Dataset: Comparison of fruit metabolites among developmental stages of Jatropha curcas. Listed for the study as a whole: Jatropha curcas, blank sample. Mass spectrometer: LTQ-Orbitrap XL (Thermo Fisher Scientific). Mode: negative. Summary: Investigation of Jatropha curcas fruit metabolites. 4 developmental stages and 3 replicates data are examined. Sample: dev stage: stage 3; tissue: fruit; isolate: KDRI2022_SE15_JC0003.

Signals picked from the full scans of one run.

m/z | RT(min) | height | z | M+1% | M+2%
1049.288 | 20.72 | 1.1e5 | 1 | 67 | 66
217.030 | 20.72 | 8.2e4 | - | - | -
833.357 | 20.72 | 7.7e4 | - | - | -
572.064 | 20.72 | 7.7e4 | - | - | -
1261.104 | 20.75 | 3.8e5 | 1 | 54 | 17
461.165 | 20.75 | 3.5e5 | - | - | -
630.048 | 20.75 | 3.3e5 | 2 | 53 | -
559.035 | 20.75 | 2.3e5 | 2 | 57 | -
1119.077 | 20.75 | 2.2e5 | 1 | 53 | 21
510.154 | 20.75 | 9.1e4 | - | - | -
199.084 | 20.75 | 8.1e4 | - | - | -
451.087 | 20.78 | 4.3e5 | - | - | -
801.078 | 20.78 | 3.6e5 | 1 | 32 | 12
393.046 | 20.78 | 3.4e5 | 2 | 40 | -
1134.083 | 20.78 | 1.1e5 | 2 | 128 | -
225.057 | 20.78 | 9.8e4 | - | - | -
1272.118 | 20.78 | 8.4e4 | 2 | 106 | -
1147.072 | 20.81 | 4.1e5 | 1 | 59 | 18
542.032 | 20.81 | 2.7e5 | - | - | -
483.020 | 20.81 | 2.4e5 | 1 | 23 | -
543.022 | 20.81 | 2.2e5 | 2 | 62 | -
307.139 | 20.81 | 1.8e5 | - | - | -
564.027 | 20.81 | 1.8e5 | 2 | 49 | -
600.026 | 20.81 | 1.7e5 | 2 | 48 | -
554.043 | 20.81 | 1.4e5 | 2 | 44 | -
1049.572 | 20.81 | 1.0e5 | - | - | -
756.592 | 20.81 | 7.0e4 | - | - | -
1029.573 | 20.81 | 6.9e4 | - | - | -
433.207 | 20.81 | 6.8e4 | - | - | -
1165.585 | 20.84 | 7.4e5 | 1 | 29 | -
535.108 | 20.84 | 4.8e5 | 1 | 26 | -
1087.051 | 20.84 | 3.6e5 | 1 | 50 | 18
1058.078 | 20.84 | 2.5e5 | 2 | 80 | -
1109.094 | 20.84 | 1.9e5 | - | - | -
639.054 | 20.84 | 1.8e5 | 2 | 72 | -
672.070 | 20.84 | 1.7e5 | 2 | 51 | -
605.041 | 20.84 | 1.6e5 | 2 | 50 | -
1147.574 | 20.84 | 1.3e5 | 2 | 181 | -
1048.062 | 20.84 | 1.2e5 | - | - | -
692.022 | 20.84 | 1.1e5 | 2 | 73 | -
179.059 | 20.84 | 1.1e5 | - | - | -
1129.059 | 20.84 | 1.1e5 | 1 | 77 | -
1156.079 | 20.84 | 7.7e4 | 2 | 175 | -
483.069 | 20.87 | 7.0e5 | 1 | 27 | 30
337.092 | 20.87 | 2.4e5 | 1 | 20 | -
1291.631 | 20.87 | 9.3e4 | - | - | -
1389.132 | 20.87 | 7.0e4 | 2 | 126 | -
574.067 | 20.87 | 6.8e4 | - | - | -
667.061 | 20.90 | 7.5e5 | 1 | 33 | 58
327.051 | 20.90 | 4.7e5 | 1 | 24 | -
510.088 | 20.90 | 2.0e5 | - | - | -
357.061 | 20.90 | 1.5e5 | - | - | -
785.192 | 20.90 | 1.1e5 | - | - | -
461.035 | 20.90 | 9.6e4 | - | - | -
1290.127 | 20.90 | 8.7e4 | 2 | 106 | -
1015.089 | 20.90 | 7.9e4 | - | - | -
643.038 | 20.90 | 7.3e4 | 2 | 72 | -
464.988 | 20.90 | 6.9e4 | 2 | 77 | -
1415.168 | 20.93 | 2.2e5 | 1 | 76 | 100
1057.070 | 20.93 | 1.8e5 | 2 | 112 | -
1049.069 | 20.93 | 1.4e5 | 1 | 37 | -
1397.157 | 20.93 | 1.3e5 | - | - | -
179.053 | 20.93 | 7.4e4 | - | - | -
1174.110 | 20.93 | 7.2e4 | - | - | -
393.176 | 20.95 | 3.7e5 | - | - | -
371.098 | 20.95 | 2.8e5 | - | - | -
960.073 | 20.95 | 2.6e5 | - | - | -
1182.113 | 20.95 | 1.2e5 | 2 | 127 | -
742.285 | 20.95 | 1.1e5 | - | - | -
960.576 | 20.95 | 1.1e5 | - | - | -
1191.115 | 20.95 | 9.6e4 | 2 | 86 | -
613.145 | 20.95 | 8.4e4 | - | - | -
564.558 | 20.95 | 8.1e4 | - | - | -
967.032 | 20.99 | 3.9e5 | - | - | -
593.014 | 20.99 | 3.8e5 | - | - | -
479.082 | 20.99 | 3.6e5 | - | - | -
501.018 | 20.99 | 2.5e5 | 2 | 46 | -
584.009 | 20.99 | 1.8e5 | 2 | 50 | -
381.191 | 20.99 | 1.5e5 | - | - | -
898.194 | 20.99 | 1.0e5 | 1 | 43 | -
429.153 | 20.99 | 1.0e5 | - | - | -
465.512 | 20.99 | 7.5e4 | - | - | -
1033.874 | 20.99 | 7.1e4 | 2 | 72 | -
1027.561 | 20.99 | 7.0e4 | - | - | -
451.022 | 21.02 | 6.3e5 | 2 | 42 | -
506.033 | 21.02 | 2.7e5 | 1 | 20 | -
657.585 | 21.02 | 1.8e5 | 2 | 59 | -
1453.110 | 21.02 | 1.1e5 | - | - | -
1445.112 | 21.02 | 1.0e5 | - | - | -
456.014 | 21.05 | 3.7e5 | 2 | 36 | -
166.998 | 21.05 | 3.4e5 | - | - | -
661.049 | 21.05 | 2.6e5 | 2 | 55 | -
573.062 | 21.05 | 2.6e5 | 2 | 58 | -
1145.086 | 21.05 | 2.5e5 | 2 | 91 | -
442.017 | 21.05 | 1.7e5 | 1 | 40 | -
476.041 | 21.05 | 1.4e5 | 2 | 62 | -
298.983 | 21.05 | 1.3e5 | - | - | -
1323.104 | 21.05 | 1.3e5 | 1 | 68 | -
1407.583 | 21.05 | 1.1e5 | - | - | -
652.044 | 21.05 | 1.1e5 | 2 | 77 | -
123.009 | 21.05 | 8.8e4 | - | - | -
447.008 | 21.05 | 7.7e4 | - | - | -
593.516 | 21.08 | 1.9e5 | 2 | 83 | -
564.056 | 21.08 | 1.4e5 | - | - | -
1136.082 | 21.08 | 8.8e4 | 2 | 98 | -
948.988 | 21.08 | 6.8e4 | - | - | -
484.534 | 21.11 | 2.8e5 | - | - | -
1141.622 | 21.11 | 2.4e5 | 2 | 135 | -
506.534 | 21.11 | 1.6e5 | - | - | -
1133.620 | 21.11 | 1.2e5 | - | - | -
966.984 | 21.11 | 9.2e4 | - | - | -
1033.373 | 21.11 | 8.0e4 | - | - | -
1272.751 | 21.11 | 7.8e4 | - | - | -
451.011 | 21.11 | 6.9e4 | - | - | -
1397.569 | 21.14 | 2.3e5 | 2 | 90 | -
1436.104 | 21.14 | 1.1e5 | - | - | -
898.695 | 21.14 | 8.9e4 | - | - | -
926.097 | 21.14 | 6.8e4 | - | - | -
1443.102 | 21.17 | 7.2e5 | - | - | -
1415.084 | 21.17 | 5.8e5 | - | - | -
1451.103 | 21.17 | 2.2e5 | 2 | 141 | -
1406.078 | 21.17 | 1.9e5 | 2 | 125 | -
1278.086 | 21.17 | 1.8e5 | 1 | 51 | -
877.083 | 21.17 | 1.6e5 | 2 | 79 | -
1452.609 | 21.17 | 1.4e5 | 1 | 44 | -
1334.604 | 21.17 | 1.2e5 | - | - | -
1272.081 | 21.17 | 8.0e4 | - | - | -
1441.107 | 21.17 | 8.0e4 | 2 | 111 | -
1345.112 | 21.17 | 7.0e4 | - | - | -
983.098 | 21.20 | 2.4e5 | 1 | 38 | -
1352.115 | 21.20 | 2.3e5 | 2 | 116 | -
509.223 | 21.20 | 2.2e5 | - | - | -
1361.119 | 21.20 | 1.5e5 | 2 | 186 | -
823.075 | 21.20 | 1.3e5 | 1 | 32 | -
1337.628 | 21.20 | 1.1e5 | - | - | -
585.007 | 21.20 | 9.2e4 | - | - | -
1078.051 | 21.20 | 8.1e4 | - | - | -
1335.107 | 21.20 | 8.0e4 | - | - | -
1136.207 | 21.20 | 8.0e4 | - | - | -
1435.603 | 21.23 | 2.5e5 | - | - | -
1343.110 | 21.23 | 1.9e5 | 2 | 131 | -
953.090 | 21.23 | 1.7e5 | 1 | 46 | -
1305.428 | 21.23 | 1.3e5 | - | - | -
1285.095 | 21.23 | 1.3e5 | - | - | -
967.010 | 21.23 | 1.2e5 | 1 | 44 | -
437.025 | 21.23 | 8.8e4 | - | - | -
966.971 | 21.23 | 7.3e4 | - | - | -
1416.086 | 21.26 | 7.0e5 | 1 | 35 | -
937.094 | 21.26 | 2.5e5 | 1 | 53 | -
468.043 | 21.26 | 2.4e5 | 2 | 50 | -
1399.074 | 21.26 | 1.3e5 | - | - | -
449.202 | 21.26 | 1.3e5 | - | - | -
1306.098 | 21.26 | 1.0e5 | - | - | -
914.024 | 21.26 | 9.8e4 | - | - | -
941.054 | 21.26 | 8.9e4 | - | - | -
1408.078 | 21.26 | 8.9e4 | - | - | -
949.005 | 21.26 | 8.5e4 | - | - | -
950.029 | 21.26 | 8.0e4 | - | - | -
1271.748 | 21.26 | 6.9e4 | - | - | -
1425.594 | 21.29 | 6.8e5 | 1 | 21 | -
1443.603 | 21.29 | 4.8e5 | 1 | 30 | -
1278.418 | 21.29 | 1.6e5 | - | - | -
940.052 | 21.29 | 1.5e5 | 2 | 82 | -
1278.754 | 21.29 | 1.3e5 | - | - | -
1132.617 | 21.29 | 1.3e5 | 2 | 130 | -
1417.589 | 21.29 | 1.1e5 | - | - | -
451.012 | 21.29 | 6.9e4 | - | - | -
485.035 | 21.29 | 6.8e4 | - | - | -
1452.107 | 21.32 | 2.8e5 | - | - | -
1283.754 | 21.32 | 1.3e5 | 3 | 160 | -
1285.426 | 21.32 | 1.2e5 | - | - | -
1291.093 | 21.32 | 9.7e4 | - | - | -
985.057 | 21.32 | 9.5e4 | - | - | -
1316.678 | 21.32 | 8.7e4 | - | - | -
1272.415 | 21.32 | 8.2e4 | - | - | -
1299.761 | 21.32 | 8.1e4 | - | - | -
393.046 | 21.35 | 6.0e5 | 2 | 34 | -
1444.105 | 21.35 | 2.4e5 | - | - | -
1111.109 | 21.35 | 1.8e5 | 1 | 64 | -
555.051 | 21.35 | 1.7e5 | - | - | -
1398.573 | 21.35 | 1.4e5 | 1 | 38 | -
913.035 | 21.35 | 1.3e5 | - | - | -
1289.758 | 21.35 | 1.1e5 | 3 | 190 | -
1305.093 | 21.35 | 1.0e5 | - | - | -
968.109 | 21.35 | 1.0e5 | - | - | -
966.997 | 21.35 | 9.7e4 | - | - | -
967.147 | 21.35 | 8.5e4 | - | - | -
1415.585 | 21.38 | 7.8e5 | 1 | 48 | -
1442.098 | 21.38 | 6.7e5 | 2 | 137 | -
1407.082 | 21.38 | 1.9e5 | - | - | -
1305.762 | 21.38 | 1.5e5 | - | - | -
925.094 | 21.38 | 1.3e5 | - | - | -
949.017 | 21.38 | 1.2e5 | - | - | -
968.018 | 21.38 | 6.8e4 | - | - | -
950.562 | 21.40 | 2.8e5 | - | - | -
967.135 | 21.40 | 1.1e5 | - | - | -
1447.794 | 21.40 | 1.0e5 | - | - | -
1299.422 | 21.40 | 7.6e4 | - | - | -
1212.122 | 21.43 | 6.0e5 | 2 | 103 | -
511.108 | 21.43 | 2.2e5 | - | - | -
1203.118 | 21.43 | 2.0e5 | 2 | 134 | -
967.111 | 21.43 | 1.7e5 | - | - | -
525.079 | 21.43 | 1.0e5 | - | - | -
1457.176 | 21.43 | 9.9e4 | 1 | 69 | -
1194.111 | 21.43 | 7.8e4 | 2 | 176 | -
967.033 | 21.46 | 2.9e5 | - | - | -
838.212 | 21.46 | 1.5e5 | 1 | 42 | -
853.091 | 21.46 | 1.3e5 | 2 | 97 | -
709.072 | 21.46 | 1.2e5 | - | - | -
1454.131 | 21.46 | 8.9e4 | - | - | -
1337.127 | 21.46 | 8.6e4 | - | - | -
985.557 | 21.46 | 7.4e4 | 2 | 99 | -
1182.611 | 21.46 | 7.0e4 | - | - | -
465.103 | 21.49 | 4.0e5 | 1 | 23 | -
1057.070 | 21.49 | 2.4e5 | 2 | 97 | -
1397.068 | 21.49 | 1.8e5 | - | - | -
1311.632 | 21.49 | 1.1e5 | - | - | -
1030.063 | 21.49 | 1.0e5 | 1 | 65 | -
1453.796 | 21.49 | 9.0e4 | - | - | -
913.011 | 21.49 | 7.5e4 | - | - | -
1066.076 | 21.52 | 5.5e5 | 2 | 109 | -
1003.044 | 21.52 | 4.2e5 | 1 | 42 | 32
1316.177 | 21.52 | 3.2e5 | 1 | 77 | 32
595.166 | 21.52 | 2.2e5 | 1 | 33 | -
1187.036 | 21.52 | 2.2e5 | 1 | 50 | 82
1048.064 | 21.52 | 1.1e5 | 2 | 106 | -
492.013 | 21.52 | 1.1e5 | - | - | -
539.248 | 21.52 | 9.7e4 | - | - | -
219.014 | 21.52 | 8.3e4 | - | - | -
981.083 | 21.55 | 5.3e5 | 1 | 42 | -
564.027 | 21.55 | 2.0e5 | 2 | 69 | -
1147.074 | 21.55 | 1.8e5 | 1 | 55 | -
1129.061 | 21.55 | 1.6e5 | 1 | 57 | -
1201.061 | 21.55 | 1.0e5 | 1 | 47 | 33
573.032 | 21.58 | 2.3e5 | 2 | 38 | -
542.032 | 21.58 | 7.1e4 | - | - | -
869.346 | 21.62 | 3.8e5 | 1 | 42 | -
954.092 | 21.62 | 2.9e5 | 1 | 30 | -
490.038 | 21.62 | 1.6e5 | 1 | 32 | -
823.339 | 21.62 | 1.5e5 | - | - | -
831.088 | 21.62 | 1.4e5 | 1 | 34 | -
359.134 | 21.62 | 1.2e5 | - | - | -
454.045 | 21.62 | 1.1e5 | 2 | 55 | -
960.581 | 21.62 | 1.0e5 | - | - | -
1028.065 | 21.62 | 6.9e4 | - | - | -
225.056 | 21.65 | 1.2e5 | - | - | -
889.182 | 21.65 | 1.2e5 | 1 | 41 | -
225.067 | 21.65 | 8.9e4 | - | - | -
179.059 | 21.65 | 7.6e4 | - | - | -
492.514 | 21.65 | 6.9e4 | - | - | -
215.033 | 21.68 | 4.0e5 | - | - | -
951.076 | 21.68 | 3.0e5 | - | - | -
385.113 | 21.68 | 2.3e5 | - | - | -
217.030 | 21.68 | 1.1e5 | - | - | -
462.043 | 21.68 | 1.0e5 | - | - | -
171.066 | 21.68 | 9.8e4 | - | - | -
199.097 | 21.68 | 8.1e4 | - | - | -
692.093 | 21.68 | 7.2e4 | - | - | -
112.986 | 21.68 | 6.8e4 | - | - | -
551.038 | 21.71 | 1.5e5 | 2 | 74 | -
793.328 | 21.71 | 1.5e5 | 1 | 38 | -
221.045 | 21.71 | 1.0e5 | - | - | -
1142.437 | 21.71 | 8.2e4 | - | - | -
1035.075 | 21.74 | 2.2e5 | 2 | 92 | -
384.078 | 21.74 | 1.7e5 | 1 | 20 | -
627.043 | 21.74 | 1.7e5 | 2 | 69 | -
440.928 | 21.77 | 4.5e5 | - | - | -
438.931 | 21.77 | 3.3e5 | 1 | 21 | -
442.925 | 21.77 | 2.5e5 | 1 | 16 | 22
1179.431 | 21.77 | 2.3e5 | - | - | -
1448.787 | 21.77 | 1.8e5 | - | - | -
1319.648 | 21.77 | 1.5e5 | 1 | 63 | -
194.988 | 21.77 | 1.5e5 | - | - | -
1049.288 | 21.77 | 1.5e5 | - | - | -
952.077 | 21.77 | 1.5e5 | - | - | -
1147.691 | 21.77 | 1.4e5 | 1 | 22 | -
962.496 | 21.77 | 1.4e5 | 1 | 57 | -
833.357 | 21.77 | 1.2e5 | 1 | 42 | 44
1322.649 | 21.77 | 7.5e4 | 1 | 44 | -
416.089 | 21.77 | 7.2e4 | - | - | -
411.097 | 21.77 | 7.2e4 | - | - | -
400.028 | 21.77 | 7.2e4 | - | - | -
641.113 | 21.80 | 3.4e5 | 1 | 26 | -
1255.094 | 21.80 | 2.0e5 | 1 | 62 | 31
242.051 | 21.80 | 8.6e4 | - | - | -
1026.571 | 21.80 | 8.3e4 | - | - | -
1019.061 | 21.80 | 8.2e4 | - | - | -
1450.795 | 21.80 | 8.1e4 | - | - | -
623.160 | 21.80 | 6.8e4 | - | - | -
599.103 | 21.83 | 1.3e5 | - | - | -
544.048 | 21.83 | 1.3e5 | 2 | 65 | -
475.034 | 21.83 | 9.7e4 | - | - | -
815.115 | 21.83 | 6.8e4 | - | - | -
857.324 | 21.86 | 2.9e5 | 1 | 55 | -
942.259 | 21.86 | 2.4e5 | 1 | 45 | -
565.119 | 21.86 | 2.2e5 | - | - | -
629.126 | 21.86 | 1.6e5 | - | - | -
1133.094 | 21.86 | 1.3e5 | 1 | 48 | -
813.119 | 21.86 | 1.2e5 | - | - | -
997.078 | 21.86 | 7.4e4 | 1 | 68 | -
623.116 | 21.88 | 1.8e5 | 1 | 29 | -
766.130 | 21.88 | 1.4e5 | 2 | 111 | -
477.139 | 21.88 | 1.3e5 | - | - | -
870.311 | 21.88 | 1.2e5 | - | - | -
751.114 | 21.91 | 2.4e5 | 1 | 46 | -
936.248 | 21.91 | 2.2e5 | 1 | 45 | -
1019.244 | 21.91 | 2.1e5 | 1 | 53 | -
1025.255 | 21.91 | 1.3e5 | - | - | -
650.135 | 21.91 | 1.3e5 | - | - | -
453.197 | 21.91 | 1.1e5 | - | - | -
807.108 | 21.91 | 9.1e4 | - | - | -
699.083 | 21.91 | 7.9e4 | 2 | 66 | -
863.203 | 21.94 | 6.0e5 | 1 | 45 | 14
873.320 | 21.94 | 4.2e5 | 1 | 66 | -
651.067 | 21.94 | 3.1e5 | 1 | 27 | 74
477.103 | 21.94 | 2.0e5 | 1 | 30 | -
467.074 | 21.94 | 1.9e5 | - | - | -
883.212 | 21.94 | 1.5e5 | 2 | 98 | -
730.156 | 21.94 | 1.5e5 | 2 | 88 | -
531.244 | 21.94 | 1.4e5 | - | - | -
827.313 | 21.94 | 1.1e5 | - | - | -
469.071 | 21.94 | 9.9e4 | - | - | -
780.207 | 21.96 | 6.8e5 | 1 | 42 | 10
1155.162 | 21.96 | 6.0e5 | 2 | 106 | -
901.156 | 21.96 | 2.9e5 | 2 | 112 | -
884.214 | 21.96 | 2.7e5 | 1 | 22 | -
1371.212 | 21.96 | 2.6e5 | 1 | 87 | -
393.046 | 21.96 | 2.4e5 | 2 | 39 | -
944.083 | 21.96 | 1.3e5 | 2 | 129 | -
884.716 | 21.96 | 1.3e5 | - | - | -
1233.682 | 21.96 | 1.1e5 | - | - | -
1029.093 | 21.96 | 1.0e5 | 2 | 97 | -
384.041 | 21.96 | 1.0e5 | - | - | -
818.160 | 21.96 | 9.6e4 | - | - | -
957.601 | 21.96 | 8.1e4 | - | - | -
579.036 | 21.99 | 4.5e5 | 2 | 53 | -
487.039 | 21.99 | 4.0e5 | 2 | 52 | -
1409.168 | 21.99 | 3.1e5 | 2 | 107 | -
769.088 | 21.99 | 2.8e5 | 1 | 33 | -
1162.152 | 21.99 | 2.3e5 | 2 | 112 | -
551.270 | 21.99 | 2.0e5 | - | - | -
1288.218 | 21.99 | 1.4e5 | 1 | 59 | -
1113.664 | 21.99 | 1.3e5 | 2 | 112 | -
617.077 | 21.99 | 1.1e5 | - | - | -
469.563 | 21.99 | 1.1e5 | - | - | -
1154.149 | 21.99 | 1.1e5 | - | - | -
778.130 | 21.99 | 1.0e5 | - | - | -
480.042 | 21.99 | 9.9e4 | - | - | -
703.092 | 21.99 | 9.6e4 | 2 | 87 | -
975.086 | 21.99 | 7.7e4 | - | - | -
693.096 | 21.99 | 7.3e4 | - | - | -
946.099 | 22.02 | 5.7e5 | 2 | 91 | -
937.097 | 22.02 | 2.3e5 | 2 | 124 | -
692.595 | 22.02 | 2.1e5 | - | - | -
1416.155 | 22.02 | 1.8e5 | 2 | 143 | -
1407.655 | 22.02 | 1.6e5 | 2 | 93 | -
1019.393 | 22.02 | 1.4e5 | 2 | 84 | -
1414.142 | 22.02 | 9.1e4 | 2 | 110 | -
1173.147 | 22.02 | 8.4e4 | 1 | 90 | -
447.056 | 22.02 | 8.1e4 | - | - | -
1020.089 | 22.02 | 8.0e4 | 1 | 43 | -
1120.653 | 22.02 | 7.0e4 | 2 | 166 | -
431.061 | 22.02 | 6.9e4 | - | - | -
317.040 | 22.02 | 6.8e4 | - | - | -
953.590 | 22.04 | 3.2e5 | 1 | 27 | -
586.069 | 22.04 | 2.4e5 | 2 | 69 | -
1423.147 | 22.04 | 2.4e5 | 2 | 131 | -
166.998 | 22.04 | 2.4e5 | - | - | -
494.029 | 22.04 | 1.4e5 | 2 | 51 | -
1421.131 | 22.04 | 8.0e4 | 2 | 135 | -
123.009 | 22.04 | 7.2e4 | - | - | -
458.030 | 22.07 | 4.6e5 | 2 | 59 | -
453.038 | 22.07 | 3.6e5 | 2 | 41 | -
650.595 | 22.07 | 2.2e5 | 2 | 63 | -
454.046 | 22.07 | 1.4e5 | - | - | -
485.023 | 22.07 | 1.0e5 | - | - | -
509.223 | 22.07 | 9.0e4 | - | - | -
953.032 | 22.07 | 9.0e4 | - | - | -
1128.144 | 22.07 | 8.4e4 | - | - | -
960.580 | 22.07 | 6.8e4 | 2 | 102 | -
559.035 | 22.10 | 4.4e5 | 1 | 18 | -
1430.136 | 22.10 | 2.8e5 | 2 | 151 | -
586.025 | 22.10 | 2.1e5 | 2 | 40 | -
491.028 | 22.10 | 1.4e5 | 2 | 37 | -
983.063 | 22.10 | 1.4e5 | - | - | -
1153.146 | 22.10 | 7.2e4 | 2 | 169 | -
989.065 | 22.12 | 3.8e5 | 1 | 42 | 33
1302.197 | 22.12 | 2.3e5 | 1 | 63 | 23
567.265 | 22.12 | 1.7e5 | 1 | 30 | -
1173.057 | 22.12 | 1.2e5 | 1 | 67 | 64
953.133 | 22.12 | 1.2e5 | - | - | -
225.055 | 22.12 | 1.1e5 | - | - | -
587.023 | 22.12 | 9.9e4 | 2 | 63 | -
954.057 | 22.12 | 9.1e4 | - | - | -
891.205 | 22.12 | 8.2e4 | - | - | -
1160.638 | 22.12 | 7.9e4 | - | - | -
983.100 | 22.12 | 7.7e4 | 1 | 69 | -
491.046 | 22.12 | 7.4e4 | - | - | -
1119.078 | 22.15 | 3.2e5 | 1 | 56 | 29
692.093 | 22.15 | 2.3e5 | - | - | -
